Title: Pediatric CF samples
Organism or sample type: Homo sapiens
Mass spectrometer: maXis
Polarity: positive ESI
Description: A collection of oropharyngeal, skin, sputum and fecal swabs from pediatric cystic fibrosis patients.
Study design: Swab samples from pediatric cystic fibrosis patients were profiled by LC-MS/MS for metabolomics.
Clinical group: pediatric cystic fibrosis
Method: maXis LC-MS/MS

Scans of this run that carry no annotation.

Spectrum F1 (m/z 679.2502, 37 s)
233.071  1%, 243.095  2%, 337.103  42%, 338.106  9%, 339.108  1%, 365.134  100%, 366.137  17%, 367.141  3%

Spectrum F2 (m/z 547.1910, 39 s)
233.076  14%, 337.103  100%, 338.105  14%, 339.111  4%

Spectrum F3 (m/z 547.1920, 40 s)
233.076  14%, 321.954  2%, 337.104  100%, 338.107  16%

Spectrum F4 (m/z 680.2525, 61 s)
243.112  1%, 337.104  42%, 338.106  17%, 339.112  4%, 365.135  100%, 366.139  30%, 367.140  2%

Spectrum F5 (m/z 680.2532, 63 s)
337.039  1%, 337.102  51%, 338.108  17%, 365.136  100%, 365.265  1%, 366.137  24%, 367.142  3%

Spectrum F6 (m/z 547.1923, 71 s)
172.936  2%, 233.078  14%, 234.080  3%, 253.048  2%, 296.924  2%, 303.022  2%, 322.998  2%, 337.105  100%, 337.160  4%, 338.109  17%, 338.166  2%, 339.113  2%, 389.044  2%, 409.005  3%, 410.904  2%, 422.967  2%, 427.169  2%, 545.358  2%

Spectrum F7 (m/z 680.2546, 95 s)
243.103  2%, 337.103  47%, 338.108  11%, 338.823  1%, 339.113  1%, 365.135  100%, 365.196  1%, 366.100  2%, 366.140  23%, 367.145  4%, 368.141  2%, 400.016  1%, 465.082  1%

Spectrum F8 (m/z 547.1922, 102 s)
181.083  3%, 233.073  11%, 234.047  2%, 250.115  2%, 267.051  2%, 337.062  2%, 337.104  100%, 337.177  2%, 338.104  18%, 338.847  2%, 339.108  2%, 352.998  2%, 376.815  2%, 381.979  2%, 406.000  3%, 407.061  2%, 435.078  2%, 533.272  2%

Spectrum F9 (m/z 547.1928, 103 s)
186.965  3%, 203.966  2%, 233.078  22%, 234.080  3%, 285.059  2%, 295.943  2%, 307.075  2%, 337.046  2%, 337.103  100%, 338.109  18%, 339.110  4%, 342.022  2%, 352.981  2%, 368.921  2%, 376.997  2%, 385.095  2%, 488.800  2%, 536.878  3%

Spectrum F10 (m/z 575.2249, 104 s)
133.140  7%, 151.016  7%, 163.069  6%, 183.095  6%, 201.090  7%, 233.075  8%, 261.107  49%, 261.145  7%, 262.109  17%, 325.193  8%, 337.103  96%, 338.109  13%, 339.109  9%, 355.968  11%, 365.135  100%, 366.140  16%, 366.171  6%, 434.826  7%

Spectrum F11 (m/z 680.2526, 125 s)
164.081  2%, 294.896  1%, 337.105  51%, 337.150  1%, 338.104  9%, 339.111  1%, 365.136  100%, 365.297  1%, 366.137  16%, 367.140  2%

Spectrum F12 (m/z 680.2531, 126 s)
290.851  1%, 305.981  1%, 320.832  1%, 320.880  1%, 337.105  54%, 337.175  1%, 337.876  1%, 338.105  7%, 365.135  100%, 366.138  19%, 367.143  3%, 445.228  1%, 462.889  1%

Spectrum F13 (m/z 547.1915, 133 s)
197.010  2%, 233.079  12%, 261.107  3%, 288.997  3%, 316.972  2%, 333.090  2%, 337.103  100%, 337.154  2%, 338.105  22%, 352.987  1%, 366.989  2%, 370.059  1%, 385.106  2%, 407.059  3%, 412.844  2%, 417.124  1%, 435.059  2%, 466.941  1%

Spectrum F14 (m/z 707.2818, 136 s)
183.101  18%, 207.054  6%, 337.106  14%, 365.135  100%, 366.146  7%, 368.156  5%, 425.082  7%, 427.127  5%, 520.870  6%, 522.907  6%, 524.961  5%, 528.921  7%, 547.996  5%, 558.403  7%, 573.772  6%, 582.873  5%, 629.504  5%, 637.717  5%

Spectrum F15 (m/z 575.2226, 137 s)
233.074  11%, 244.100  6%, 261.112  42%, 261.150  8%, 262.102  7%, 263.164  9%, 299.063  7%, 301.069  6%, 308.678  6%, 337.013  7%, 337.110  49%, 338.106  29%, 349.009  8%, 354.017  7%, 365.137  100%, 371.080  6%, 372.785  6%, 392.929  7%

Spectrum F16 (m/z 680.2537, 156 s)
337.103  48%, 338.105  8%, 339.100  1%, 364.119  1%, 365.076  1%, 365.134  100%, 366.138  31%, 367.145  4%

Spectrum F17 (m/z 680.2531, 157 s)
337.103  52%, 337.158  1%, 338.106  6%, 365.135  100%, 366.082  1%, 366.138  23%, 367.143  4%, 418.448  1%

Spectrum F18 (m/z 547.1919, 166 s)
136.074  2%, 144.081  2%, 215.092  2%, 233.079  14%, 266.135  3%, 298.052  2%, 301.085  3%, 327.083  2%, 337.104  100%, 338.105  29%, 340.101  2%, 343.057  3%, 365.140  5%, 369.938  2%, 383.087  2%, 385.062  2%, 407.059  3%, 486.133  2%

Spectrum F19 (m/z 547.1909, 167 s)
149.057  3%, 221.078  2%, 233.075  5%, 235.081  3%, 249.117  2%, 257.062  2%, 267.127  2%, 279.081  2%, 282.149  2%, 288.058  2%, 337.103  100%, 338.107  14%, 339.047  2%, 339.105  3%, 343.174  2%, 365.137  18%, 366.136  3%, 466.204  2%

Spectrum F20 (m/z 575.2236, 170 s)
84.080  5%, 136.085  6%, 176.912  6%, 233.078  6%, 260.092  4%, 261.107  31%, 262.115  8%, 284.069  5%, 331.216  4%, 335.181  5%, 337.104  55%, 338.106  13%, 356.044  4%, 365.135  100%, 366.137  16%, 367.140  8%, 470.037  4%, 572.222  4%

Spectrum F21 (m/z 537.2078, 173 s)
105.039  3%, 127.076  2%, 139.042  3%, 150.069  2%, 223.056  2%, 225.109  19%, 226.112  2%, 253.108  2%, 269.063  2%, 272.068  2%, 279.135  3%, 285.054  2%, 316.060  2%, 337.102  100%, 338.108  20%, 339.116  3%, 366.139  3%, 479.325  2%

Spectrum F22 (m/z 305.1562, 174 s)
105.033  7%, 107.084  7%, 109.052  8%, 122.037  11%, 135.045  11%, 137.059  8%, 157.101  7%, 165.046  7%, 165.994  7%, 179.085  9%, 181.057  10%, 201.008  8%, 204.063  7%, 206.046  9%, 239.058  15%, 274.025  7%, 303.184  8%, 305.159  100%

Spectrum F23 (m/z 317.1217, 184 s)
105.034  100%, 106.038  10%, 123.045  9%, 139.038  11%, 139.079  7%, 149.059  80%, 150.061  11%, 152.046  11%, 166.063  12%, 167.068  18%, 178.060  18%, 179.032  24%, 181.048  7%, 182.057  48%, 194.057  20%, 195.064  8%, 197.078  7%, 205.048  9%

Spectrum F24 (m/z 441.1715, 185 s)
141.050  18%, 152.051  10%, 153.054  15%, 157.049  10%, 170.993  17%, 184.093  10%, 185.009  10%, 185.046  10%, 195.076  16%, 229.069  11%, 233.078  13%, 242.158  12%, 247.045  12%, 259.086  15%, 260.110  10%, 269.101  9%, 279.023  10%, 441.174  100%

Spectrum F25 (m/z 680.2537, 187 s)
243.098  1%, 337.104  39%, 337.149  1%, 337.177  1%, 338.107  9%, 365.135  100%, 366.137  20%, 367.143  3%

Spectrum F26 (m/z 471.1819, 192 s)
105.037  11%, 113.021  18%, 149.060  14%, 153.052  12%, 158.063  12%, 184.073  16%, 233.082  19%, 234.089  27%, 249.075  12%, 259.075  22%, 261.109  28%, 269.069  11%, 283.150  51%, 421.043  12%, 441.177  13%, 468.200  11%, 469.165  21%, 471.184  100%

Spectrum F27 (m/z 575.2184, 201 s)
146.055  7%, 149.059  13%, 165.096  6%, 181.046  8%, 183.100  7%, 207.104  8%, 209.153  9%, 233.077  7%, 261.105  14%, 291.120  7%, 311.078  6%, 331.087  6%, 337.105  85%, 338.109  21%, 339.106  8%, 348.091  10%, 365.135  100%, 366.140  28%

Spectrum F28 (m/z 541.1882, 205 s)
181.052  13%, 195.098  11%, 219.100  10%, 235.095  13%, 249.110  10%, 267.157  20%, 295.150  14%, 313.087  9%, 313.138  8%, 329.085  18%, 337.103  17%, 397.148  12%, 479.182  18%, 480.190  9%, 481.261  11%, 523.171  12%, 539.268  12%, 541.188  100%

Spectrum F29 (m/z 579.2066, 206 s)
167.069  24%, 173.058  5%, 181.049  7%, 205.083  6%, 249.113  10%, 265.140  10%, 267.156  56%, 268.161  4%, 305.111  4%, 320.103  4%, 323.149  4%, 337.104  100%, 338.107  18%, 387.143  11%, 388.142  5%, 417.155  5%, 576.213  4%, 579.205  4%

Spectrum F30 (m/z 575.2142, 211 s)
89.058  10%, 151.040  10%, 167.070  7%, 181.050  27%, 261.109  43%, 263.120  7%, 265.137  14%, 285.062  9%, 299.142  7%, 323.146  7%, 337.032  7%, 337.104  73%, 338.106  17%, 365.134  100%, 366.138  18%, 520.031  7%, 573.218  15%, 575.208  46%

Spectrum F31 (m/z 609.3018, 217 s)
160.042  3%, 181.051  2%, 209.155  1%, 249.109  2%, 267.156  100%, 268.158  16%, 293.137  3%, 295.119  1%, 295.147  2%, 307.147  1%, 325.193  2%, 337.108  2%, 365.135  17%, 365.191  1%, 366.135  4%, 367.131  1%, 367.172  1%, 367.204  3%

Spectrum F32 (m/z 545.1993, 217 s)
137.058  13%, 143.111  6%, 181.052  11%, 196.074  6%, 199.068  6%, 229.087  6%, 233.073  6%, 248.132  7%, 267.157  18%, 275.081  6%, 287.130  6%, 298.186  6%, 320.101  7%, 337.104  100%, 338.109  11%, 351.203  8%, 439.158  7%, 545.200  14%

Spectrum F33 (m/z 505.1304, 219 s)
84.080  9%, 123.082  14%, 133.100  10%, 135.114  10%, 153.051  9%, 163.032  10%, 181.048  62%, 182.054  13%, 183.055  15%, 215.024  19%, 259.095  9%, 261.108  14%, 267.155  71%, 285.117  11%, 285.158  12%, 337.102  16%, 474.109  13%, 505.129  100%

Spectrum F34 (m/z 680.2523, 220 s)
177.110  1%, 181.047  2%, 335.183  1%, 337.103  38%, 338.107  13%, 339.112  1%, 351.123  1%, 365.135  100%, 366.138  24%, 367.143  3%, 367.168  2%, 367.209  2%

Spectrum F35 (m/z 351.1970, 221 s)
105.031  35%, 114.039  34%, 181.050  63%, 183.101  35%, 189.090  30%, 203.061  30%, 215.020  68%, 252.041  29%, 257.030  27%, 259.044  26%, 259.070  27%, 273.138  29%, 291.150  27%, 299.137  26%, 310.092  31%, 334.196  29%, 349.123  38%, 349.165  100%

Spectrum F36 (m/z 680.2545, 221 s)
181.050  2%, 219.102  1%, 305.145  1%, 337.103  51%, 337.162  3%, 338.106  9%, 339.108  2%, 365.134  100%, 365.192  1%, 366.137  28%, 367.143  7%, 367.208  2%, 379.179  1%

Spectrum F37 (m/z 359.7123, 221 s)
105.034  75%, 107.088  5%, 109.104  7%, 135.087  5%, 149.059  7%, 159.038  5%, 163.075  100%, 164.079  8%, 167.107  5%, 181.050  49%, 215.024  11%, 233.068  5%, 239.076  5%, 259.091  6%, 269.105  5%, 283.171  5%, 298.075  7%, 325.083  9%

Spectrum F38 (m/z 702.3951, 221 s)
171.064  9%, 181.048  23%, 223.099  10%, 309.202  10%, 319.097  16%, 354.145  10%, 356.072  10%, 365.133  40%, 387.102  14%, 389.124  11%, 406.077  9%, 407.053  17%, 418.055  10%, 497.153  10%, 541.238  10%, 559.012  11%, 626.016  14%, 702.395  100%

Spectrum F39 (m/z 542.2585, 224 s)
97.030  8%, 133.066  8%, 137.060  100%, 137.093  9%, 145.068  8%, 151.074  13%, 163.074  24%, 181.046  17%, 191.072  8%, 203.108  10%, 251.015  7%, 261.102  10%, 267.147  7%, 295.128  16%, 327.163  10%, 329.085  11%, 409.091  8%, 539.182  7%

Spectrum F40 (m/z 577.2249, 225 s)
149.058  8%, 207.147  4%, 233.076  10%, 261.109  12%, 263.125  14%, 264.105  4%, 265.139  100%, 266.147  11%, 267.156  5%, 291.125  4%, 307.158  5%, 337.103  88%, 338.106  10%, 339.097  4%, 341.117  4%, 365.135  53%, 366.135  8%, 577.225  55%

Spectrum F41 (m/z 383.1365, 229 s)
147.087  4%, 150.065  5%, 154.122  4%, 179.069  5%, 193.178  5%, 209.082  6%, 211.167  5%, 222.076  5%, 222.148  5%, 239.099  4%, 241.093  4%, 248.139  100%, 249.142  84%, 250.148  5%, 279.122  6%, 365.218  5%, 381.184  16%, 381.224  20%

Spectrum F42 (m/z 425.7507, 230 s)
89.061  44%, 133.085  36%, 149.058  23%, 163.077  37%, 167.070  100%, 177.113  71%, 178.113  34%, 180.990  21%, 181.054  32%, 181.081  20%, 192.037  23%, 192.077  26%, 205.086  20%, 225.147  38%, 281.054  24%, 327.157  24%, 423.236  32%, 424.208  26%

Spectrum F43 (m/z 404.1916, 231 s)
99.044  1%, 140.094  2%, 141.056  1%, 147.043  2%, 154.096  1%, 155.105  1%, 157.088  1%, 163.078  2%, 169.020  1%, 173.069  16%, 174.074  6%, 179.073  1%, 207.065  2%, 244.161  1%, 272.114  1%, 272.150  100%, 273.153  14%, 280.103  1%

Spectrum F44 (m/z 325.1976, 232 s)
84.960  10%, 91.057  11%, 109.062  19%, 118.042  9%, 122.034  9%, 124.093  10%, 134.071  11%, 136.997  9%, 145.035  16%, 151.053  11%, 159.084  9%, 161.130  11%, 175.064  11%, 189.032  9%, 207.898  10%, 245.075  12%, 266.096  11%, 325.198  100%

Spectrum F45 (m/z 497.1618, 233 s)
107.049  25%, 121.070  9%, 181.051  29%, 182.054  10%, 187.115  11%, 247.100  19%, 259.096  12%, 307.151  21%, 308.155  10%, 341.126  9%, 357.113  21%, 381.170  11%, 399.190  36%, 437.147  10%, 479.224  9%, 494.771  9%, 495.288  10%, 497.166  100%

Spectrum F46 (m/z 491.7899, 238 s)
89.060  31%, 107.053  23%, 124.080  28%, 133.066  18%, 133.085  100%, 155.095  28%, 166.089  15%, 177.111  84%, 178.116  18%, 181.051  15%, 188.102  18%, 191.105  22%, 221.132  15%, 233.081  31%, 265.165  21%, 281.132  19%, 283.175  33%, 327.203  18%

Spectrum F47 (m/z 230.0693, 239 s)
77.039  2%, 105.033  100%, 106.037  13%, 147.981  2%, 149.059  65%, 150.062  19%, 160.993  8%, 163.028  3%, 164.985  2%, 179.003  11%, 181.038  2%, 197.011  16%, 199.042  2%, 201.003  2%, 202.011  2%, 215.023  34%, 216.022  2%, 217.025  3%

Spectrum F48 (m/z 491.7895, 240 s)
107.050  9%, 181.048  61%, 185.080  16%, 233.078  16%, 249.043  9%, 267.050  18%, 279.071  24%, 280.075  9%, 281.068  12%, 281.135  10%, 285.063  26%, 286.067  8%, 287.063  9%, 296.073  9%, 297.146  9%, 303.028  11%, 309.067  10%, 388.107  100%

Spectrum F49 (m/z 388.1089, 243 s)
105.035  54%, 149.060  39%, 149.114  10%, 180.005  9%, 197.012  25%, 215.024  34%, 249.044  10%, 267.053  46%, 268.055  20%, 282.084  100%, 284.077  9%, 285.064  57%, 286.066  12%, 287.074  11%, 355.102  8%, 371.078  25%, 372.082  12%, 386.122  8%

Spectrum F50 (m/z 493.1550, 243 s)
107.050  41%, 133.066  14%, 149.059  20%, 181.049  63%, 191.111  14%, 215.019  18%, 233.076  56%, 249.042  13%, 267.053  74%, 280.074  17%, 281.066  18%, 281.173  14%, 282.079  13%, 285.063  95%, 297.148  34%, 303.030  100%, 388.110  63%, 459.133  13%

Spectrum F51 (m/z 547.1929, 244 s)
181.048  4%, 185.081  1%, 233.079  12%, 234.079  2%, 335.182  5%, 337.103  100%, 337.184  1%, 338.106  23%, 339.114  2%

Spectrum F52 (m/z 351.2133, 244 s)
163.032  15%, 168.041  10%, 179.002  16%, 188.084  10%, 193.140  10%, 197.009  10%, 199.048  14%, 205.038  12%, 211.063  11%, 215.023  46%, 233.078  10%, 235.088  30%, 259.114  10%, 263.171  12%, 285.067  10%, 333.205  33%, 334.086  10%, 351.211  100%

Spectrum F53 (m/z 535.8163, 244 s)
133.087  38%, 144.077  13%, 149.060  12%, 166.088  12%, 177.077  13%, 177.112  48%, 181.048  20%, 188.106  20%, 221.136  19%, 233.078  35%, 234.080  14%, 253.082  13%, 265.140  14%, 323.147  44%, 325.198  100%, 328.111  17%, 337.103  38%, 421.147  13%

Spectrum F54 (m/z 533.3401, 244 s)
89.062  18%, 133.084  21%, 177.115  37%, 221.138  32%, 233.077  40%, 295.147  13%, 305.140  17%, 321.131  14%, 321.163  61%, 323.147  100%, 323.183  44%, 324.129  16%, 324.186  14%, 325.136  18%, 325.163  19%, 325.199  45%, 326.200  15%, 401.114  13%

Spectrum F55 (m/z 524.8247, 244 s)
89.105  9%, 133.084  13%, 137.052  8%, 151.076  9%, 153.058  8%, 177.111  10%, 181.048  100%, 181.087  12%, 185.079  12%, 229.072  9%, 233.079  9%, 297.075  8%, 315.161  10%, 325.083  16%, 355.097  12%, 383.170  8%, 493.765  8%, 523.302  8%

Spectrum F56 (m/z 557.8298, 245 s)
87.044  25%, 89.062  26%, 131.068  20%, 133.085  100%, 144.074  31%, 177.111  76%, 184.070  29%, 221.139  30%, 233.074  48%, 283.174  21%, 337.099  49%, 347.004  24%, 347.150  24%, 349.164  25%, 349.200  52%, 351.173  44%, 365.018  44%, 556.295  24%

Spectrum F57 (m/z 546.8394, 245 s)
177.113  1%, 181.049  1%, 233.078  11%, 335.184  1%, 337.104  100%, 337.156  1%, 338.107  21%, 339.107  3%

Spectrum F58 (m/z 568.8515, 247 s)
133.086  100%, 157.085  15%, 176.106  13%, 177.113  29%, 181.048  22%, 184.072  15%, 188.110  16%, 221.137  18%, 276.072  10%, 309.063  39%, 309.185  10%, 327.074  17%, 337.100  20%, 338.105  12%, 365.104  16%, 471.178  10%, 472.166  14%, 567.289  20%

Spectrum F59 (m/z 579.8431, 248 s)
87.045  7%, 89.059  8%, 133.084  38%, 177.110  27%, 262.106  6%, 263.091  20%, 263.123  6%, 265.136  27%, 267.154  25%, 337.104  100%, 338.106  14%, 339.105  11%, 351.172  8%, 365.136  26%, 366.134  25%, 367.138  9%, 370.163  8%, 569.345  6%

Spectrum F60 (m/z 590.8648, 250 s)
89.060  10%, 111.047  7%, 133.083  15%, 149.062  11%, 263.090  9%, 277.103  66%, 278.104  17%, 279.158  19%, 283.177  7%, 301.140  7%, 337.104  65%, 349.201  9%, 351.218  14%, 365.133  100%, 365.197  9%, 366.143  10%, 379.105  7%, 589.300  9%

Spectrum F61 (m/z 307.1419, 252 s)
105.033  2%, 139.012  2%, 155.039  10%, 156.037  2%, 173.047  13%, 179.002  2%, 191.058  26%, 192.062  3%, 193.059  2%, 197.009  2%, 203.064  2%, 209.069  100%, 210.072  9%, 215.025  2%, 227.078  10%, 232.088  2%, 265.169  2%, 305.129  2%

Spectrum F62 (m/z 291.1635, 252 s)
129.073  3%, 157.069  6%, 166.123  4%, 175.028  4%, 175.079  23%, 187.027  3%, 191.062  3%, 193.091  100%, 193.160  4%, 194.092  19%, 195.090  23%, 209.072  18%, 231.106  22%, 251.074  4%, 255.145  7%, 273.155  12%, 274.157  5%, 275.137  6%

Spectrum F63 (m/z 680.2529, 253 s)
107.049  2%, 275.171  2%, 335.178  2%, 337.028  2%, 337.103  61%, 337.198  2%, 338.107  10%, 339.105  2%, 339.146  2%, 363.169  2%, 365.135  100%, 365.187  3%, 366.136  21%, 367.139  5%, 367.215  2%, 648.357  2%, 678.334  1%, 678.388  2%

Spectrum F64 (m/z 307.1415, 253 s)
109.027  2%, 111.080  2%, 137.063  2%, 155.035  9%, 155.128  2%, 166.032  2%, 173.046  13%, 179.104  2%, 191.058  35%, 192.063  6%, 198.011  2%, 202.001  2%, 202.020  2%, 206.068  2%, 209.069  100%, 210.072  4%, 217.082  2%, 227.080  8%

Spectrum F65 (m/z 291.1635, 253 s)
103.060  4%, 105.028  4%, 117.070  3%, 139.060  4%, 157.071  4%, 175.082  16%, 191.058  12%, 193.091  100%, 194.092  21%, 195.089  18%, 209.068  20%, 210.070  4%, 215.020  4%, 216.102  4%, 231.102  4%, 233.107  3%, 255.146  6%, 273.154  19%

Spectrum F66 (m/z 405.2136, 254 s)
111.079  8%, 124.087  5%, 143.073  6%, 149.060  9%, 151.077  9%, 173.048  21%, 189.108  7%, 191.057  36%, 192.066  9%, 207.062  10%, 209.070  100%, 215.026  7%, 227.075  16%, 243.095  6%, 247.171  6%, 259.100  6%, 267.058  8%, 269.190  6%

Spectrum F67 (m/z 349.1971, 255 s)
97.060  10%, 105.032  31%, 105.059  9%, 111.081  10%, 123.039  9%, 149.057  13%, 171.121  9%, 181.050  15%, 191.058  33%, 199.045  42%, 207.069  11%, 209.070  100%, 211.078  16%, 221.061  10%, 225.028  9%, 227.078  18%, 246.123  9%, 349.202  51%

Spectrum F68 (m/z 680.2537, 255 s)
133.087  2%, 209.082  2%, 243.098  2%, 249.100  1%, 252.093  1%, 337.103  46%, 337.200  1%, 338.105  11%, 339.111  2%, 363.174  3%, 365.134  100%, 365.191  4%, 366.139  19%, 366.196  2%, 367.143  3%, 381.226  1%, 577.779  1%

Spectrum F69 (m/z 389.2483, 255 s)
119.082  4%, 124.989  3%, 135.048  4%, 161.063  3%, 163.074  4%, 181.049  12%, 188.046  4%, 197.043  6%, 203.079  4%, 208.071  4%, 209.067  13%, 214.085  4%, 247.086  4%, 301.129  3%, 313.088  4%, 331.200  3%, 387.229  4%, 389.247  100%

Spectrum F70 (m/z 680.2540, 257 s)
133.088  1%, 181.048  2%, 209.093  1%, 226.091  1%, 233.081  2%, 296.155  1%, 335.178  1%, 337.103  56%, 337.198  3%, 338.108  11%, 363.174  1%, 363.216  2%, 365.135  100%, 365.197  4%, 366.139  27%, 367.138  3%, 367.209  1%, 677.884  1%

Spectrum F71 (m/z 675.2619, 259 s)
149.061  9%, 151.036  5%, 163.074  32%, 164.076  4%, 177.088  5%, 181.048  23%, 199.058  5%, 209.078  4%, 277.084  4%, 332.108  4%, 333.169  3%, 335.182  10%, 337.105  62%, 338.112  3%, 363.178  5%, 365.135  100%, 366.136  7%, 367.162  3%

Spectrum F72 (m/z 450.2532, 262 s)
95.087  32%, 108.045  24%, 176.948  25%, 215.023  33%, 217.098  25%, 247.084  92%, 265.097  55%, 267.148  25%, 301.109  26%, 307.147  27%, 309.165  31%, 319.184  30%, 335.148  29%, 342.208  23%, 391.206  27%, 401.181  40%, 407.130  36%, 450.251  100%

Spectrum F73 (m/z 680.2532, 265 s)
181.050  3%, 243.095  1%, 309.091  1%, 335.183  3%, 336.186  1%, 337.103  48%, 338.109  10%, 339.111  2%, 349.187  2%, 351.205  3%, 365.135  100%, 365.189  3%, 366.138  19%, 367.140  5%, 367.204  2%, 381.141  1%, 633.214  2%

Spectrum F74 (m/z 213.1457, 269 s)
77.037  7%, 91.055  7%, 105.034  100%, 106.037  12%, 109.013  5%, 109.098  7%, 121.099  8%, 133.063  11%, 135.049  6%, 160.988  6%, 187.027  8%, 193.009  9%, 201.044  6%
